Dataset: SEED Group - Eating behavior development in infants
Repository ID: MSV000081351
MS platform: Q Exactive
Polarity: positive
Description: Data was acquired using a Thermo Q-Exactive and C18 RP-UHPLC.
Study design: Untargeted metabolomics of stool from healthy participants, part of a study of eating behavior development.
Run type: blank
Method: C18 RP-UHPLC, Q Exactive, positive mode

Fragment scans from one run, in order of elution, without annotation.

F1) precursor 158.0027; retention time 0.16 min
55.9348 112
78.9971 106
97.0075 439
106.9919 473
125.0024 999
128.9506 131
135.9452 65
146.9612 72
153.9557 37

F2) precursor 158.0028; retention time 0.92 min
55.9348 75
78.9971 87
97.0075 421
106.9919 425
125.0024 999
128.9506 84
135.9453 44
146.9612 56

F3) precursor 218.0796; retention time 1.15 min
56.9652 36
72.0809 50
81.0336 35
84.0808 31
84.9597 279
88.9525 33
102.9701 43
131.0015 37
149.0120 75
152.1071 34
162.9205 37
173.0117 47
177.0067 38
180.9310 67
182.9364 57
190.0856 49
191.0225 45
191.9415 170
192.9395 32
194.9433 280
195.9431 34
199.9969 43
200.1279 999
200.1640 85
200.9256 83
200.9464 139
201.1305 41
205.9382 33
208.9259 31
218.0809 242

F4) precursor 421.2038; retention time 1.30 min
227.2007 999
232.9281 56
329.3817 50
380.9026 287
421.2012 813

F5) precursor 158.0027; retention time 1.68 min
55.9348 72
78.9971 90
97.0075 441
106.9919 446
125.0024 999
128.9505 75
135.9453 36
146.9612 47

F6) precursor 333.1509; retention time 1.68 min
127.8609 22
131.1254 20
135.0026 253
149.0600 48
150.9731 24
157.9264 20
227.2004 281
248.7752 23
286.9775 25
294.9272 27
302.0438 23
302.8957 30
308.3687 30
310.3769 120
316.0097 24
319.3854 84
321.8804 31
326.3781 28
329.8914 32
331.3724 26
333.1513 999

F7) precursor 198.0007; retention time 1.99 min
97.0076 40
106.9920 98
125.0025 242
156.9744 69
158.0029 106
174.9850 999
176.0134 65
179.9904 39
198.0009 328

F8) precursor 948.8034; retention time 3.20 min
59.0226 33
59.0495 175
101.9634 41
187.1684 39
311.2936 999
312.2957 301
714.9072 57
797.4157 48
909.6575 52

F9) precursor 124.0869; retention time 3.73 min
83.0603 60
124.0869 999

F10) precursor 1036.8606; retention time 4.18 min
59.0496 44
71.0860 37
311.2942 999
312.2971 124
339.3258 984
340.3298 30
636.1222 30

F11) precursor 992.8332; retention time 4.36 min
57.0339 40
59.0497 313
117.0908 50
198.7719 37
272.8355 33
311.2938 999
312.2984 113
339.3261 996
340.3287 109
453.7858 31
551.9701 31

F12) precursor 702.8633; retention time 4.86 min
59.0496 33
90.9766 541
158.9642 679
226.9517 999
294.9370 34
362.9279 194
440.4003 37
481.8052 31

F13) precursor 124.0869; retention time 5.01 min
83.0605 31
124.0869 999

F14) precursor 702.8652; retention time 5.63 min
90.9766 426
158.9641 493
226.9514 999
226.9719 40
243.8866 35
362.9272 105
528.8696 31

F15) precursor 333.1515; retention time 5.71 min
53.0427 22
62.9822 164
80.9481 30
90.9766 155
129.9875 736
160.1813 27
197.9744 47
198.0165 43
227.2718 29
301.2527 27
333.1515 999

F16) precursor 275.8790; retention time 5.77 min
107.9668 999
134.9859 33

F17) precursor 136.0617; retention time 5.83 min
108.0805 12
136.0618 999

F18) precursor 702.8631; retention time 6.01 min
90.9766 538
158.9641 596
226.9515 999
294.9380 35
362.9264 127

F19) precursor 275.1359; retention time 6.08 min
65.0830 63
90.9765 146
92.1057 59
118.8336 56
140.0680 110
152.9724 68
275.1370 999

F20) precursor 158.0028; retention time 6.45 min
55.9349 34
56.9652 32
78.9972 82
84.9598 55
97.0076 427
106.9919 417
112.1120 65
115.9640 34
125.0025 999
128.9507 31

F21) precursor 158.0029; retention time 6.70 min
55.9349 121
78.9972 79
97.0076 452
106.9919 433
111.9683 73
112.1120 65
125.0025 999
125.9610 32
128.9507 122
129.9789 42
135.9453 52
146.9613 90
153.9559 43

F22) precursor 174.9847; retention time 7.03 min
56.9652 55
78.9971 29
84.9597 165
86.0965 31
92.9495 28
97.0076 192
100.0756 28
100.9910 31
102.9702 30
106.9919 319
113.9638 26
119.0015 25
125.0025 810
126.9555 26
128.1068 44
148.0187 44
152.0130 44
156.1020 31
156.9744 69
158.0029 190
163.9623 56
165.0074 32
174.9849 999

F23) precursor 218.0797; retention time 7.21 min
56.9652 34
72.0810 49
84.0809 38
84.9597 276
88.9526 39
102.9701 49
131.0015 44
149.0122 72
152.1073 31
162.9205 41
172.9520 49
173.0123 43
176.9332 33
177.0069 43
180.9312 65
182.9363 49
190.0856 51
191.0226 48
191.9411 126
194.9434 328
195.9436 37
199.9967 49
200.1280 999
200.1646 75
200.9258 66
200.9464 84
201.1312 38
208.9264 40
218.0809 242

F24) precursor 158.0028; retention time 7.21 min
55.9348 134
78.9971 95
88.9684 32
97.0075 423
106.9919 482
111.9683 31
125.0024 999
128.9506 144
135.9452 69
146.9612 85
153.9558 45

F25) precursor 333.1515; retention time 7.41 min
70.0592 20
74.9505 19
84.9596 44
135.0029 170
180.8965 19
227.2004 209
232.9279 27
245.9724 23
293.8892 85
302.8976 91
307.8510 25
307.8859 25
310.3767 189
313.8167 30
317.3735 88
319.3822 112
320.8911 32
326.3757 26
333.1516 999

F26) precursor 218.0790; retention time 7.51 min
56.9651 38
72.0809 40
84.0807 46
84.9598 261
88.9524 42
102.9700 55
131.0014 47
149.0125 72
152.1070 33
162.9202 43
172.0757 34
172.9525 40
177.0067 34
180.9305 75
182.9360 50
190.0862 63
191.0228 45
191.9411 145
194.9435 292
199.9964 54
200.1279 999
200.1640 67
200.9254 83
200.9464 139
208.9259 39
218.0807 225

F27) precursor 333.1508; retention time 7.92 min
57.9925 17
84.9597 47
102.9181 22
135.0027 229
149.0595 50
227.2010 207
302.8952 48
310.3771 41
317.3712 47
319.3819 49
320.8822 45
330.3874 30
333.1519 999

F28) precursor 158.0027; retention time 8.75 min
55.9348 72
78.9971 84
97.0076 445
106.9919 440
125.0024 999
128.9506 76
135.9453 35
146.9612 53

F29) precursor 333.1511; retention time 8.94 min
84.9597 49
135.0027 294
142.1677 25
149.0600 30
207.8053 21
227.1997 217
232.9279 33
266.8729 27
302.8978 25
310.3777 155
319.3829 38
321.3843 28
321.8864 27
326.3782 49
329.8914 89
331.3671 35
333.1516 999

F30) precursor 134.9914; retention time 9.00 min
56.9652 187
57.0340 32
84.9597 999
88.0174 33
90.0150 33
92.9495 34
97.0076 74
97.0228 106
102.0149 60
102.9702 214
106.0280 35
111.0202 146
113.9636 40
115.0068 34
120.0255 48
120.9807 111
125.9862 44
133.0171 63

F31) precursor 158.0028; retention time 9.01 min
55.9348 56
78.9971 83
97.0075 438
106.9919 422
125.0024 999
128.9506 72
135.9453 34
146.9612 46

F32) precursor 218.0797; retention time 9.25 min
56.9653 54
81.0337 33
84.0808 41
84.9598 337
88.9525 37
102.9703 62
131.0014 47
149.0122 91
152.1062 31
162.9207 50
173.0121 41
176.0708 33
177.0074 38
180.9313 87
182.9359 79
190.0864 42
191.0225 50
191.9411 270
194.9435 252
199.9969 45
200.1280 999
200.1641 81
200.9256 92
200.9464 150
201.1311 44
205.9385 43
208.9261 39
218.0807 257

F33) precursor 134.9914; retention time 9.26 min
56.9652 210
57.0339 30
84.9597 999
88.0176 39
90.0149 40
92.9496 33
97.0076 63
97.0228 99
102.0149 53
102.9702 198
106.0280 39
111.0202 141
113.9635 31
115.0066 32
120.0255 58
120.9807 101
125.9862 36
133.0171 63
